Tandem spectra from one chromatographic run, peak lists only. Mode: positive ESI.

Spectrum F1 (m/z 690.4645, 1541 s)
{"moz": [97.062, 98.976, 130.156, 163.152, 165.134, 357.212, 415.243, 503.310, 547.475, 592.108, 645.430, 649.466, 673.435, 674.433, 675.445, 687.411, 688.421, 690.471],
 "ab": [49, 66, 44, 48, 42, 42, 52, 58, 44, 50, 67, 49, 43, 50, 43, 74, 93, 999]}

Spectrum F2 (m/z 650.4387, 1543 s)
{"moz": [101.069, 124.996, 136.119, 277.210, 294.244, 337.274, 338.261, 389.250, 454.401, 462.374, 607.418, 613.486, 614.483, 615.504, 633.380, 633.633, 648.421, 650.440],
 "ab": [39, 86, 41, 34, 36, 218, 39, 35, 48, 36, 55, 196, 86, 85, 46, 37, 79, 999]}

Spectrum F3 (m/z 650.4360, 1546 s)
{"moz": [104.116, 119.082, 124.992, 134.092, 282.324, 337.278, 338.277, 339.287, 465.332, 613.461, 614.487, 615.480, 631.470, 631.631, 632.627, 633.630, 648.468, 650.443],
 "ab": [70, 65, 79, 66, 65, 445, 83, 79, 66, 66, 150, 122, 83, 68, 114, 85, 102, 999]}

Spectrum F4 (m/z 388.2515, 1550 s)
{"moz": [112.116, 149.022, 164.114, 283.153, 296.331, 321.221, 327.212, 330.256, 342.185, 359.131, 371.226, 371.423, 372.216, 372.461, 381.078, 386.292, 386.476],
 "ab": [195, 262, 171, 91, 195, 91, 280, 91, 122, 177, 999, 305, 256, 134, 171, 61, 79]}

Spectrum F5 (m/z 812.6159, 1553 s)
{"moz": [337.901, 538.131, 592.345],
 "ab": [999, 216, 729]}

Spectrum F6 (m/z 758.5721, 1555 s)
{"moz": [124.992, 185.087, 269.988, 667.441, 754.491, 755.039, 758.573],
 "ab": [77, 87, 23, 77, 27, 17, 999]}

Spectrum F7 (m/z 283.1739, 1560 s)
{"moz": [122.093, 126.148, 204.891],
 "ab": [950, 999, 195]}

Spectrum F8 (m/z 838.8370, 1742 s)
{"moz": [158.959, 294.934, 295.926, 296.938, 362.925, 363.951, 430.908, 431.916, 432.911, 477.328, 566.890, 567.868, 700.148, 704.859],
 "ab": [33, 102, 21, 27, 76, 22, 999, 301, 77, 11, 16, 13, 13, 10]}

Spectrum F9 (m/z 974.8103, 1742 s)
{"moz": [158.965, 257.187, 294.931, 295.943, 362.914, 430.912, 431.912, 432.905, 471.921, 566.881, 567.888, 620.312, 634.857, 650.180, 702.863, 703.860, 704.850, 911.434],
 "ab": [30, 15, 122, 16, 18, 999, 243, 38, 14, 21, 35, 13, 24, 18, 79, 57, 31, 19]}

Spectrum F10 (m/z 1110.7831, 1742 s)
{"moz": [158.960, 294.937, 362.928, 430.734, 430.909, 431.923, 566.887, 567.884, 607.915, 634.874, 702.867, 703.872, 770.837, 838.833, 839.831, 840.830, 906.818, 974.800],
 "ab": [57, 127, 116, 11, 999, 80, 364, 29, 15, 54, 279, 25, 20, 599, 44, 26, 11, 93]}

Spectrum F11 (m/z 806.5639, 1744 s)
{"moz": [121.131, 124.995, 146.972, 264.259, 338.043, 434.734, 498.940, 503.335, 591.387, 601.505, 602.501, 603.511, 624.507, 627.565, 747.503, 748.496, 776.575, 806.557],
 "ab": [51, 45, 98, 39, 57, 39, 44, 51, 51, 82, 63, 34, 36, 37, 171, 136, 34, 999]}

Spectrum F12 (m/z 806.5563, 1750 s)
{"moz": [76.069, 109.139, 124.992, 146.980, 170.071, 184.061, 284.122, 312.315, 442.845, 446.153, 505.336, 623.483, 626.588, 711.507, 747.455, 748.510, 749.552, 806.553],
 "ab": [94, 91, 119, 81, 68, 74, 70, 70, 91, 91, 57, 70, 77, 89, 79, 74, 64, 999]}

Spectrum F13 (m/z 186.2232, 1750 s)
{"moz": [116.895, 116.966, 117.970, 118.970, 119.972, 128.981, 129.862, 132.975, 158.086],
 "ab": [89, 999, 240, 341, 221, 234, 139, 316, 221]}

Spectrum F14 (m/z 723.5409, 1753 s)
{"moz": [104.104, 110.091, 301.133, 306.877, 307.896, 362.927, 380.932, 382.059, 430.913, 454.166, 500.457, 540.454, 583.895, 584.813, 664.476, 665.465, 666.459, 723.539],
 "ab": [23, 23, 24, 30, 22, 45, 23, 22, 48, 23, 45, 55, 26, 31, 193, 60, 35, 999]}

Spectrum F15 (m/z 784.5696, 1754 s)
{"moz": [98.982, 121.096, 124.988, 184.062, 274.241, 376.864, 379.917, 430.926, 432.940, 434.843, 461.166, 505.109, 511.894, 512.009, 512.838, 515.556, 608.822, 784.578],
 "ab": [74, 97, 84, 136, 68, 33, 45, 68, 54, 37, 33, 66, 56, 99, 89, 87, 70, 999]}

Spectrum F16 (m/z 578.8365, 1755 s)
{"moz": [113.064, 158.958, 171.895, 295.001, 299.098, 301.139, 302.141, 302.747, 303.147, 401.852, 433.298, 440.826, 448.863, 513.860, 524.848, 533.854, 535.839, 551.896],
 "ab": [44, 41, 22, 64, 31, 999, 408, 24, 107, 42, 37, 23, 35, 39, 38, 58, 52, 30]}

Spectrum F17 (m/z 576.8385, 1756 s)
{"moz": [115.956, 117.973, 133.967, 158.961, 285.005, 301.135, 302.145, 325.911, 398.863, 401.843, 430.917, 437.879, 442.832, 454.799, 508.865, 527.857, 533.834, 536.887],
 "ab": [122, 89, 96, 266, 84, 999, 157, 91, 152, 81, 117, 91, 104, 117, 134, 94, 79, 109]}

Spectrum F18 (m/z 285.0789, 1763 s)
{"moz": [107.966, 118.085, 125.012, 128.019, 134.058, 138.938, 165.071, 241.047, 250.030, 257.076, 258.092, 259.097, 259.302, 262.722, 271.224, 279.187, 283.235, 285.075],
 "ab": [45, 13, 44, 72, 13, 44, 56, 50, 53, 51, 40, 47, 23, 19, 24, 17, 33, 999]}

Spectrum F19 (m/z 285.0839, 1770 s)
{"moz": [104.048, 116.043, 117.053, 118.060, 131.867, 141.012, 187.828, 228.094, 242.951, 256.845, 257.083, 257.212, 264.780, 274.902],
 "ab": [623, 999, 493, 986, 130, 726, 143, 285, 428, 221, 545, 156, 169, 662]}

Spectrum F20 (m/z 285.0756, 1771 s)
{"moz": [91.046, 100.012, 115.032, 117.056, 118.063, 119.085, 139.010, 140.018, 143.058, 165.078, 166.071, 257.077, 258.079, 259.071, 269.036, 269.958, 285.073],
 "ab": [38, 19, 49, 78, 66, 39, 12, 11, 53, 57, 35, 83, 25, 26, 23, 26, 999]}

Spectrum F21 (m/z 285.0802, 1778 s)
{"moz": [89.036, 100.993, 105.066, 117.046, 127.005, 137.907, 144.062, 154.040, 172.069, 180.157, 225.763, 227.050, 248.766, 257.088, 258.074, 267.061, 269.032],
 "ab": [302, 323, 309, 374, 316, 86, 237, 438, 302, 129, 79, 237, 65, 999, 374, 180, 122]}

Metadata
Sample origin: Homo sapiens
Acquired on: micrOTOF-Q II
Preparation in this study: Venous blood extracted with acetonitrile-methanol (1:1); reverse phase C18 LC, electrospray positive mode on a micrOTOF-Q II.
Sample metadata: extract: acetonitrile-methanol (1:1); clinical group: COVID-19 (SARS-CoV-2), hospitalized; material: blood; method: reverse phase C18, ESI positive, micrOTOF-Q II
Data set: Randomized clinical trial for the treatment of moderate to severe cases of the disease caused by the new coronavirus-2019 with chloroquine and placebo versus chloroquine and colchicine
